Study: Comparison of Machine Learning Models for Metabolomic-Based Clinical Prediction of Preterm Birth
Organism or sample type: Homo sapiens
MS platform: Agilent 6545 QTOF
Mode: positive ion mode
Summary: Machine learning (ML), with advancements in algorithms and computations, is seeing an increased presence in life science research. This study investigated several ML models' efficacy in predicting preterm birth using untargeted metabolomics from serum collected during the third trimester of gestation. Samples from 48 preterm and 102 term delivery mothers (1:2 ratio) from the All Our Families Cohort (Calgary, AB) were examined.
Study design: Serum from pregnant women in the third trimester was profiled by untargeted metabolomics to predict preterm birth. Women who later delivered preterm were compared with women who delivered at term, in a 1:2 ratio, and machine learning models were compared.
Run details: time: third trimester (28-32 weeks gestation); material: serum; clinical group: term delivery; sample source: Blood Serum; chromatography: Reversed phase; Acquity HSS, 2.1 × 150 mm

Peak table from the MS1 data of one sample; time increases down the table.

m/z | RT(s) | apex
158.153 | 431 | 2.4e3
329.102 | 431 | 2.3e3
328.095 | 431 | 2.2e3
615.307 | 431 | 2.0e3
609.290 | 431 | 1.5e3
221.153 | 431 | 1.5e3
602.272 | 431 | 1.4e3
185.569 | 431 | 1.3e3
603.278 | 431 | 1.2e3
376.126 | 431 | 1.1e3
889.484 | 431 | 1.1e3
575.278 | 431 | 1.0e3
295.156 | 431 | 9.6e2
301.198 | 432 | 6.0e3
171.101 | 432 | 3.1e3
125.096 | 432 | 2.6e3
382.143 | 432 | 2.4e3
279.119 | 432 | 1.1e3
209.048 | 432 | 9.8e2
203.094 | 432 | 8.2e2
264.195 | 432 | 7.9e2
455.271 | 432 | 2.6e3
398.108 | 432 | 8.8e2
369.122 | 432 | 1.1e3
474.806 | 432 | 8.4e2
373.218 | 433 | 2.8e3
477.785 | 433 | 1.1e3
648.334 | 433 | 4.9e3
324.213 | 433 | 4.6e3
353.192 | 433 | 1.8e3
535.286 | 433 | 1.0e3
414.298 | 433 | 9.7e2
332.653 | 433 | 1.7e3
321.166 | 433 | 1.5e3
285.166 | 433 | 8.3e2
466.314 | 434 | 2.3e3
499.296 | 434 | 2.1e3
252.634 | 434 | 8.1e2
488.298 | 434 | 2.5e3
543.323 | 434 | 1.1e3
521.311 | 435 | 1.7e3
313.160 | 435 | 1.4e3
499.798 | 435 | 9.8e2
309.166 | 435 | 6.3e3
375.220 | 435 | 1.9e3
217.120 | 435 | 1.6e3
531.282 | 435 | 1.5e3
241.140 | 436 | 6.1e3
320.101 | 436 | 4.1e3
57.069 | 436 | 2.3e3
490.220 | 436 | 1.8e3
170.083 | 436 | 1.6e3
109.101 | 436 | 1.4e3
230.143 | 436 | 1.3e3
248.117 | 436 | 1.1e3
240.129 | 436 | 8.5e2
157.083 | 436 | 8.4e2
175.080 | 436 | 8.3e2
127.112 | 436 | 5.9e3
345.223 | 436 | 5.1e3
521.262 | 436 | 2.6e3
313.096 | 436 | 2.3e3
188.000 | 436 | 2.3e3
150.071 | 436 | 2.1e3
246.118 | 436 | 1.1e3
371.097 | 436 | 9.5e2
195.137 | 436 | 8.5e2
386.252 | 436 | 1.2e3
538.251 | 436 | 9.5e2
172.028 | 437 | 3.2e3
255.113 | 437 | 2.6e3
208.169 | 437 | 2.1e3
190.001 | 437 | 1.0e3
327.140 | 437 | 8.7e2
283.151 | 437 | 3.1e3
342.153 | 437 | 9.3e2
499.250 | 438 | 5.4e3
191.104 | 438 | 8.4e2
418.234 | 438 | 7.9e2
389.249 | 438 | 5.7e3
295.069 | 438 | 2.6e3
410.288 | 438 | 8.4e2
247.130 | 439 | 5.1e3
219.098 | 439 | 8.8e2
433.274 | 440 | 3.3e3
477.300 | 440 | 2.1e3
193.120 | 441 | 1.6e3
329.194 | 441 | 1.2e3
167.142 | 441 | 8.3e2
255.156 | 441 | 8.2e2
105.033 | 442 | 1.9e3
296.255 | 442 | 1.6e3
69.994 | 442 | 1.6e3
337.197 | 442 | 1.3e3
249.109 | 442 | 1.2e3
237.146 | 442 | 1.2e3
70.991 | 442 | 7.9e2
159.554 | 442 | 2.1e3
275.123 | 442 | 1.1e3
139.041 | 442 | 8.2e2
390.249 | 442 | 2.3e3
323.079 | 442 | 1.7e3
355.209 | 442 | 1.6e3
199.180 | 443 | 2.1e3
169.053 | 443 | 1.9e3
210.079 | 443 | 1.9e3
216.097 | 443 | 1.8e3
391.208 | 443 | 1.6e3
221.162 | 443 | 1.2e3
311.182 | 443 | 4.2e3
271.049 | 443 | 2.2e3
355.143 | 443 | 1.8e3
243.054 | 443 | 1.6e3
91.504 | 443 | 1.4e3
259.129 | 443 | 8.7e2
337.161 | 443 | 5.6e3
90.507 | 443 | 3.0e3
206.088 | 443 | 9.0e2
156.138 | 444 | 1.6e3
205.143 | 444 | 1.3e3
402.168 | 444 | 1.2e3
301.283 | 444 | 1.2e3
158.153 | 444 | 1.1e3
87.044 | 444 | 1.0e3
239.103 | 444 | 8.6e2
278.172 | 444 | 3.6e3
332.182 | 444 | 2.8e3
233.113 | 444 | 2.1e3
230.247 | 444 | 2.0e3
387.205 | 444 | 1.3e3
256.190 | 444 | 8.1e2
172.028 | 445 | 3.8e3
306.167 | 445 | 1.4e3
112.990 | 445 | 1.1e3
237.109 | 445 | 1.0e3
605.355 | 445 | 9.5e2
441.208 | 445 | 8.8e2
563.245 | 445 | 8.1e2
309.128 | 445 | 4.8e3
367.172 | 445 | 3.0e3
288.288 | 445 | 8.1e2
315.162 | 445 | 8.1e2
357.192 | 445 | 1.7e3
248.117 | 446 | 3.3e3
325.092 | 446 | 2.2e3
319.082 | 446 | 1.9e3
231.142 | 446 | 9.2e2
230.143 | 446 | 4.5e3
183.069 | 446 | 3.1e3
355.194 | 446 | 2.5e3
488.225 | 446 | 1.2e3
226.951 | 446 | 1.1e3
401.219 | 446 | 1.1e3
359.183 | 446 | 1.0e3
90.976 | 446 | 9.7e2
145.122 | 446 | 9.5e2
339.218 | 446 | 6.4e3
349.204 | 446 | 5.5e3
459.291 | 446 | 5.4e3
481.273 | 446 | 4.9e3
371.097 | 446 | 4.7e3
188.000 | 446 | 4.3e3
240.129 | 446 | 3.8e3
107.967 | 446 | 3.6e3
57.069 | 446 | 3.2e3
190.001 | 446 | 2.7e3
388.087 | 446 | 2.6e3
365.124 | 446 | 2.2e3
257.106 | 446 | 2.1e3
109.101 | 446 | 1.9e3
243.941 | 446 | 1.7e3
366.181 | 446 | 1.5e3
369.188 | 446 | 1.5e3
482.738 | 446 | 1.5e3
223.049 | 446 | 1.4e3
405.077 | 446 | 1.4e3
373.663 | 446 | 1.3e3
321.083 | 446 | 1.1e3
456.074 | 446 | 8.3e2
247.119 | 447 | 5.7e3
475.256 | 447 | 2.4e3
356.194 | 447 | 2.1e3
456.283 | 447 | 1.3e3
191.996 | 447 | 1.2e3
379.171 | 447 | 8.6e2
276.156 | 447 | 5.3e3
349.157 | 447 | 2.6e3
259.136 | 447 | 9.9e2
511.232 | 447 | 9.3e2
589.248 | 447 | 8.4e2
606.238 | 447 | 7.9e2
512.202 | 447 | 1.9e3
364.117 | 447 | 1.2e3
376.183 | 447 | 9.7e2
345.199 | 447 | 8.3e2
290.268 | 448 | 6.2e3
351.212 | 448 | 1.1e3
251.124 | 448 | 4.9e3
481.239 | 448 | 9.5e2
245.114 | 448 | 2.7e3
